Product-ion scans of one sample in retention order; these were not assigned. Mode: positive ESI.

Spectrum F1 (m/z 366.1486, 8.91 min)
123.9368 999
204.8902 956
237.1446 912
243.0964 869
244.1047 782
295.9579 869
301.8630 825
324.3354 869
362.2210 825

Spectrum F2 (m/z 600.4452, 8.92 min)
115.1112 479
117.0910 231
173.1540 999
175.1323 187
214.1574 217
231.1947 228
233.1794 133
243.1765 156
272.1986 156
289.2367 248
298.7369 404
301.2187 136
309.2304 211
330.2338 146
336.7669 136
356.7879 166
597.9563 805
598.4575 849

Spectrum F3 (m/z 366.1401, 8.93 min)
129.9916 191
141.1127 150
145.0207 158
151.0948 166
162.9081 183
176.9731 166
221.9177 158
247.2430 166
328.2714 158
364.0281 166
364.2307 133
366.1365 999

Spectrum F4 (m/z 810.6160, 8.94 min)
108.0858 176
117.0891 151
175.1316 127
233.1730 137
234.1750 113
337.1012 99
365.1391 109
389.2560 91
447.2786 91
678.4523 88
737.5057 91
802.5923 127
803.1163 99
807.4417 95
807.5810 102
808.4588 91
808.6806 95
810.6046 999

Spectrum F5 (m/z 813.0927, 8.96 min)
115.0785 129
117.0929 177
175.1331 149
177.1053 169
251.1817 165
255.1517 250
313.2025 149
642.8934 109
795.5424 121
802.0932 117
802.5857 129
809.5753 161
809.9166 117
810.0900 294
810.5251 222
810.6015 951
811.1022 999
811.2097 141

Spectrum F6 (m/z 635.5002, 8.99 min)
115.1104 357
117.0893 357
148.9083 205
173.1517 856
174.1387 268
174.1597 348
175.1354 241
214.1503 214
233.1738 277
292.2348 223
339.2931 277
388.2865 223
446.0434 214
561.4105 223
626.9789 687
627.4777 999
629.4562 339
629.9551 517

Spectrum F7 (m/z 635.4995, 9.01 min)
115.0731 114
115.1114 154
117.0913 264
173.1557 456
174.1624 169
175.1303 140
231.1956 316
233.1752 125
270.2300 217
289.2359 165
387.2726 140
626.9790 999
627.4741 929
627.9808 445
628.4861 158
629.4546 250
629.9584 125
633.4459 165

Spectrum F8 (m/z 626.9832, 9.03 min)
115.1124 292
173.1537 304
175.1325 166
231.1988 107
233.1736 138
269.7134 158
272.7003 111
298.7411 209
299.7649 118
301.2148 174
319.2353 111
327.7581 166
356.7796 166
568.9329 107
624.1236 170
625.1302 146
625.4572 146
626.9751 999

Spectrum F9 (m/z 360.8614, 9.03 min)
105.0336 325
107.0374 76
162.9689 94
163.0760 999
164.0791 289
192.9419 72
317.2633 87
343.1552 166
344.1457 47
346.1664 83
359.2243 58

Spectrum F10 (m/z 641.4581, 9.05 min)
115.1123 95
117.0908 42
173.1540 81
214.1568 46
243.1752 60
255.1549 40
427.3041 36
485.3489 34
487.3257 34
621.4036 37
629.4514 104
629.9578 55
630.9624 37
637.9689 956
638.4702 999
638.9680 507
639.4721 255
641.4488 286

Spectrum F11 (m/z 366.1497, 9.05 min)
105.0332 999
128.9599 954
129.9847 999
151.0967 636
227.1188 954
241.0518 863
243.0961 863
244.1055 681

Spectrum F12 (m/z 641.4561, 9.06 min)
115.1126 70
173.1538 100
214.1547 49
231.1978 45
243.1748 48
272.1987 45
301.2200 31
359.7618 24
429.2847 30
601.4229 27
629.4551 49
629.9537 98
630.4643 29
637.9674 999
638.4684 993
638.9680 518
639.4745 215
641.4475 306

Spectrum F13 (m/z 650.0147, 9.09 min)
117.0865 259
173.1143 259
173.1538 447
261.0574 270
280.6934 282
310.2904 282
335.2165 259
337.1014 999
338.1063 435
341.7748 294
403.2280 259
626.9891 364
635.3870 282
640.9911 270
646.9621 623
647.4539 635
647.9388 270
648.4233 870

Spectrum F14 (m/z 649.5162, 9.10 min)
99.0768 158
308.2487 178
318.7561 158
337.1049 388
342.2787 164
356.7815 197
445.8670 151
481.8873 184
627.4910 158
640.9925 335
641.4848 178
643.1457 164
645.9514 506
646.0683 158
646.4512 999
646.8316 178
646.9524 467
647.4528 421

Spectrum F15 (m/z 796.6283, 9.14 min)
117.0909 78
227.2008 999
228.2055 159
233.1727 93
261.2053 81
270.7080 72
284.7048 72
291.2194 78
298.2779 72
299.2126 78
318.2274 78
327.7421 72
331.2209 78
360.2819 78
487.3158 72
640.9291 78
662.7651 72
796.6182 669

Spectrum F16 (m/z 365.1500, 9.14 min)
192.9547 571
213.9525 628
236.9303 571
243.0971 999
363.3380 599

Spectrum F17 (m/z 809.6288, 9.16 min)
115.1111 287
117.0906 221
118.0934 121
141.1138 127
173.1541 155
175.1327 182
175.1608 121
231.1965 210
233.1741 204
429.3195 127
666.4351 121
679.4575 121
803.5294 160
804.5723 127
806.5834 204
807.4340 143
807.5201 132
809.6205 999

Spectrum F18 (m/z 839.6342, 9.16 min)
100.0847 185
101.0637 300
108.0849 300
117.0893 999
175.1345 271
231.1675 185
233.1762 271
255.1614 178
284.8257 164
291.2173 235
293.2178 185
301.1796 171
320.1705 171
621.4313 221
812.1071 214
819.5732 214
830.2468 193
831.6134 171

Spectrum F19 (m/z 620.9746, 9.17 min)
115.1120 77
117.0905 74
129.0570 74
139.9212 71
173.1546 127
175.1387 71
230.9369 89
261.7067 92
264.2666 74
283.2239 86
356.7926 80
413.8971 86
454.7618 83
617.4770 98
617.8070 148
619.1123 83
619.4487 74
620.9691 999

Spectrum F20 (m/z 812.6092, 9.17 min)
115.0752 79
115.1127 128
117.0907 76
155.1019 85
173.1529 115
175.1304 106
241.1104 73
242.2231 82
311.2214 103
328.2713 82
424.3369 67
427.7552 67
447.8757 67
705.9643 67
804.7353 67
809.6144 528
810.1132 999
810.6245 471

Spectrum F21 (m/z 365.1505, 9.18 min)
141.1172 999
236.9272 799
294.9291 759
298.9374 919
329.8292 759
347.3214 839

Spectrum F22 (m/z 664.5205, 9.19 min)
115.1127 777
117.0911 472
173.1569 500
233.1792 583
243.1800 333
269.7138 375
291.2226 333
415.3179 333
417.8012 361
489.9039 333
495.2660 555
638.8264 347
655.9960 805
656.4876 999
657.0019 555
660.1108 347
661.8334 611
662.4991 694

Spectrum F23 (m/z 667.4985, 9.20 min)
117.0892 117
173.1535 158
231.1948 107
255.1230 86
260.9320 90
272.1916 93
498.8954 100
639.3743 90
655.9924 121
656.5016 179
656.5656 100
656.9974 121
658.1968 93
658.4748 114
664.5123 999
665.0105 834
665.0939 124
665.5131 837

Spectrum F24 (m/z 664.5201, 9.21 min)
115.1110 35
117.0912 75
145.1237 30
173.1546 95
175.1287 52
231.1938 35
233.1761 45
251.1856 37
269.7154 51
289.2364 31
311.2124 30
655.9974 110
656.4929 76
657.0024 57
658.0071 34
658.4885 50
658.9844 39
664.5126 999

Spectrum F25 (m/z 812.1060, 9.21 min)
115.1097 91
117.0938 114
145.1189 93
173.1567 158
174.1536 91
175.1337 95
231.1955 95
233.1733 93
291.2118 65
362.2664 72
365.1317 65
485.3473 95
801.6055 79
803.6127 93
809.6111 885
809.6955 109
810.1174 999
810.2953 79

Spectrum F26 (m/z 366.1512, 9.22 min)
105.0312 999
119.0850 839
125.1327 799
129.9869 559
141.1175 759
149.0927 799
158.9686 999
187.1471 839
221.1099 759
243.1013 599
331.6662 799

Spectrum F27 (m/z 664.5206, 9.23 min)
115.1124 30
117.0925 30
173.1544 59
175.1364 28
231.1946 23
233.1762 24
269.7191 15
298.7405 24
369.3619 15
655.9963 110
656.5019 76
657.0009 23
657.5062 19
658.4814 29
658.9818 17
659.4681 14
662.1605 15
664.5111 999

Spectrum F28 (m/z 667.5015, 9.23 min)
115.1115 57
117.0926 64
173.1538 169
231.1945 105
232.1987 47
233.1758 93
269.7213 50
327.7675 37
445.3083 38
621.4221 37
655.9961 188
656.4996 79
656.9993 56
657.4997 39
658.4747 71
664.5114 812
665.0122 999
665.5139 465

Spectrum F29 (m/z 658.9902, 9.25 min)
117.0911 235
173.1535 347
174.1574 178
231.1968 640
233.1730 227
241.1962 186
269.7225 194
270.2143 190
272.1935 264
299.2447 268
356.7808 145
405.3268 186
455.3257 153
465.3484 140
655.9988 479
656.4979 999
656.9973 479
658.9870 371

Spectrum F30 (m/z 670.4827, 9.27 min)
115.1128 22
173.1538 64
185.1357 21
231.1956 37
243.1728 29
272.1963 42
371.2325 24
429.2804 30
486.3487 20
487.3239 21
658.4796 40
658.9730 31
659.4746 59
660.4818 22
666.9885 776
667.4903 999
667.9905 413
668.4922 191

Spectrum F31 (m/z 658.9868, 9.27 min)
115.1119 443
117.0903 283
173.1547 579
175.1326 150
231.1966 446
233.1759 183
243.1841 213
251.1861 160
269.7195 306
272.1988 127
298.7461 150
299.2453 290
327.7585 170
330.2429 117
541.4050 117
656.0004 699
656.4982 999
657.0051 613

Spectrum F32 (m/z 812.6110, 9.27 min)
115.1115 163
117.0904 94
157.1290 65
173.1529 199
174.1528 55
231.1960 87
233.1765 72
244.1672 46
301.7180 63
369.2671 55
389.2548 81
487.3385 45
657.4835 50
809.5450 51
809.6166 999
809.9385 69
810.1151 895
810.6145 572

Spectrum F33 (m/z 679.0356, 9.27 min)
115.1126 162
255.2310 96
295.9340 104
297.2796 92
299.2401 117
320.8787 112
337.1026 250
365.1383 999
366.1415 137
655.7564 137
674.8684 112
675.4727 200
675.9594 112
676.1861 96
676.4639 96
676.9307 146
677.4567 225
679.0295 404

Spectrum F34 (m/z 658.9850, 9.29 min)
117.0910 394
173.1536 999
174.1586 217
231.1934 498
233.1757 358
243.1766 453
269.7196 538
272.2003 221
289.2354 265
298.7404 453
299.2431 277
327.7578 265
357.2851 254
359.7582 229
405.3222 295
655.9955 973
656.4998 616
658.9787 712

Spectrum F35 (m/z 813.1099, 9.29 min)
115.1111 123
117.0932 196
173.1528 164
174.1603 96
175.1356 81
185.1372 73
231.1953 93
232.2012 118
233.1786 88
429.2759 83
802.1079 88
806.7224 73
809.0830 108
809.6141 999
810.1165 876
810.2228 91
810.6152 780
811.1149 355

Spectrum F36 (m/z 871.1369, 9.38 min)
117.0890 166
118.0970 143
157.1223 103
166.1340 107
175.1329 198
233.1672 103
235.1618 107
365.1347 107
407.2961 155
454.3111 99
679.4751 107
680.4580 99
853.5686 103
863.7116 103
867.6371 297
868.1326 282
868.6476 999
869.1456 932

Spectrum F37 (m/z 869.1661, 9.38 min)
108.0870 362
115.0777 564
117.0905 999
175.1352 507
204.1549 492
233.1735 984
256.1608 333
273.1834 333
290.7243 362
295.2674 347
360.1996 405
389.2391 420
523.3878 463
621.4349 362
679.4576 463
860.1628 362
866.5841 434
867.6379 680

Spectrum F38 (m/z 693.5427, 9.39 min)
115.0753 590
115.1180 727
173.1537 999
273.8905 590
301.2142 772
323.2945 568
327.7676 658
365.1403 749
445.3176 613
452.8464 568
463.8361 636
505.3649 568
639.0838 590
676.5226 568
684.9998 863
686.0085 704
687.5007 613
690.4711 568

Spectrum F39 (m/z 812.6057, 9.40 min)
115.1110 102
117.0913 171
173.1526 257
174.1617 102
231.1956 123
233.1767 94
234.1813 96
270.7311 70
290.2433 70
298.7438 134
323.1909 75
371.2330 72
629.0763 75
775.5818 78
809.6140 819
810.1167 999
810.2159 78
810.6197 678

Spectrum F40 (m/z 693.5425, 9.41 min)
115.1108 39
117.0965 38
173.1534 77
175.1347 32
231.1986 29
301.7181 27
367.2673 31
389.2863 27
531.5324 30
636.3975 26
685.0228 53
685.5142 53
686.5239 48
691.8774 28
691.9836 25
693.5329 999

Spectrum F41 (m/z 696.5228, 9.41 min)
115.1129 193
117.0908 188
173.1543 211
174.1598 125
177.1164 68
233.1794 123
241.2002 70
261.2119 65
269.7179 65
347.2800 73
475.4125 68
621.4076 78
685.0209 91
685.5153 149
687.4905 91
693.5300 934
694.0342 999
694.5311 613

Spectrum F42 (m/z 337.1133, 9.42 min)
337.1052 999
337.2065 42

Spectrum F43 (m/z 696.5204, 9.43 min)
115.1112 46
117.0904 51
173.1545 95
175.1335 31
231.1968 45
233.1721 35
269.7213 24
289.2349 44
298.7380 24
685.0237 65
685.5178 118
686.5243 24
688.0061 40
688.4975 30
693.5303 999
693.8765 35
694.0328 719
694.5338 316

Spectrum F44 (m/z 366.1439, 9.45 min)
129.9825 624
243.1038 999
244.0987 656
257.1053 749
257.8614 874
278.2704 687
283.0131 593

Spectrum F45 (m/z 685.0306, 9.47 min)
115.1126 264
117.0926 272
159.1341 134
173.1530 999
174.1608 142
231.1971 314
269.7204 295
270.2211 180
272.1919 245
289.2384 153
301.2240 145
327.7635 130
328.2648 157
328.7627 157
356.7890 230
359.2546 172
682.8459 218
683.4944 291

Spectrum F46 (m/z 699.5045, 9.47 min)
115.1125 24
117.0914 36
173.1523 108
214.1550 29
231.1962 32
233.1763 26
272.1987 30
428.3066 24
687.4998 35
688.0023 45
688.4851 24
695.5112 28
695.5290 25
695.9060 30
696.0089 642
696.5117 999
697.0113 534
697.5129 215

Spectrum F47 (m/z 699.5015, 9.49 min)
173.1546 90
185.1364 17
214.1569 16
232.2000 19
233.1762 16
243.1788 31
272.1971 28
289.2393 19
301.2102 17
313.2053 18
687.4943 29
687.9984 41
688.4940 28
695.5519 16
696.0114 684
696.5115 999
697.0139 497
697.5174 203

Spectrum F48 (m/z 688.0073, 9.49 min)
115.1131 319
117.0893 199
173.1552 481
175.1346 217
231.1955 273
233.1759 416
251.1883 162
269.7194 310
289.2379 338
290.2466 171
299.2481 245
301.7165 217
311.2204 180
357.2859 194
385.8015 166
685.0168 999
685.5175 638
686.0219 370

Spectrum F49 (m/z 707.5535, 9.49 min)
117.0909 139
123.9501 113
176.1490 92
198.0557 92
235.0918 105
299.9503 113
365.1361 999
366.1404 323
369.7880 176
551.3336 97
661.9877 101
699.8243 92
704.0133 248
704.0646 92
704.4936 294
704.9995 172
706.0085 139
707.5457 709

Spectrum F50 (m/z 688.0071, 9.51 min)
115.1124 377
117.0917 252
173.1543 604
175.1315 277
231.1945 260
233.1787 242
269.7179 206
272.6963 160
289.2353 220
309.2237 178
327.7638 178
330.2362 149
356.7764 192
357.2877 206
685.0131 892
685.5252 999
686.0242 434
688.0012 302

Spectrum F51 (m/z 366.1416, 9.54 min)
129.9894 101
145.9657 96
214.9746 96
243.1040 254
366.1393 999

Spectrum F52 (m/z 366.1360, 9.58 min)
151.0922 68
169.0912 62
208.1786 59
243.1026 96
366.1367 999

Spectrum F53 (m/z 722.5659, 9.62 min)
97.1019 500
108.0848 543
115.1111 999
119.0914 587
174.1544 565
215.1318 500
252.1816 500
283.2607 674
327.7564 565
473.1337 521
501.9065 500
633.3813 500
668.2323 521
705.4997 587
714.5493 652
718.0332 521
720.5349 934
720.7034 500

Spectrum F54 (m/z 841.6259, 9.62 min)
101.0576 73
115.1115 168
117.0926 245
330.2555 91
338.1057 77
339.1960 84
369.2675 122
498.3940 87
583.4021 77
605.4365 80
830.1331 77
838.1392 84
838.6464 468
838.9152 91
838.9854 77
839.1374 999
839.2848 98
839.6389 318

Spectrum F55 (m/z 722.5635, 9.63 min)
115.1131 506
117.0911 519
159.1441 367
173.1544 708
269.7152 607
283.2599 379
289.2275 367
337.1062 468
365.1358 696
425.3081 354
557.7355 341
714.0417 936
714.5343 999
715.0400 683
719.6098 354
719.8784 493
720.4901 455
720.8508 392

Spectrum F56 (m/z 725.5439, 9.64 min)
115.0759 72
115.1139 109
117.0901 74
173.1540 92
231.1951 65
233.1742 74
251.1849 47
289.2345 69
301.2173 74
337.0934 80
694.1237 49
714.0407 63
714.5366 60
721.6258 49
722.5499 999
723.0524 856
723.5531 467
723.8518 69

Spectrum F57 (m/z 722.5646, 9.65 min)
115.1121 289
117.0900 388
173.1532 999
175.1315 374
231.1958 265
233.1786 185
269.7170 199
270.2152 142
285.8197 156
291.2142 175
369.2680 199
487.3159 171
714.0351 379
714.5364 161
716.5245 152
719.8742 199
720.1526 189
720.5399 365

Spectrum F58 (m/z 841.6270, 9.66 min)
115.1098 219
117.0920 150
173.1530 176
174.1537 66
175.1291 94
231.1949 145
289.2396 64
291.2135 117
365.1328 82
400.9519 69
429.2824 112
444.8349 71
487.3181 71
728.4756 64
838.0755 69
838.6352 999
839.1349 548
839.6391 357

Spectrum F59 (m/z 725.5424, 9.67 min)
115.1124 70
117.0902 51
173.1544 97
174.1584 32
175.1330 30
231.1973 30
232.1976 26
233.1766 35
356.7778 21
387.2711 23
714.0397 43
714.5385 46
715.0399 30
721.5032 21
722.5516 836
723.0563 999
723.1653 26
723.5540 420

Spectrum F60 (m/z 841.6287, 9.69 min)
115.1112 190
117.0917 272
157.1266 77
173.1554 168
203.1693 74
231.1953 212
261.1089 72
365.1383 69
367.2405 72
614.4763 88
679.4471 88
709.5773 69
793.5739 77
838.2646 85
838.6312 666
839.1396 999
839.4590 85
839.6372 917

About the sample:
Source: Homo sapiens
Instrument: maXis
Preparation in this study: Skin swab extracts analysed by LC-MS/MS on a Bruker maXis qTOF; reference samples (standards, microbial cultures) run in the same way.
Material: skin swab
Title: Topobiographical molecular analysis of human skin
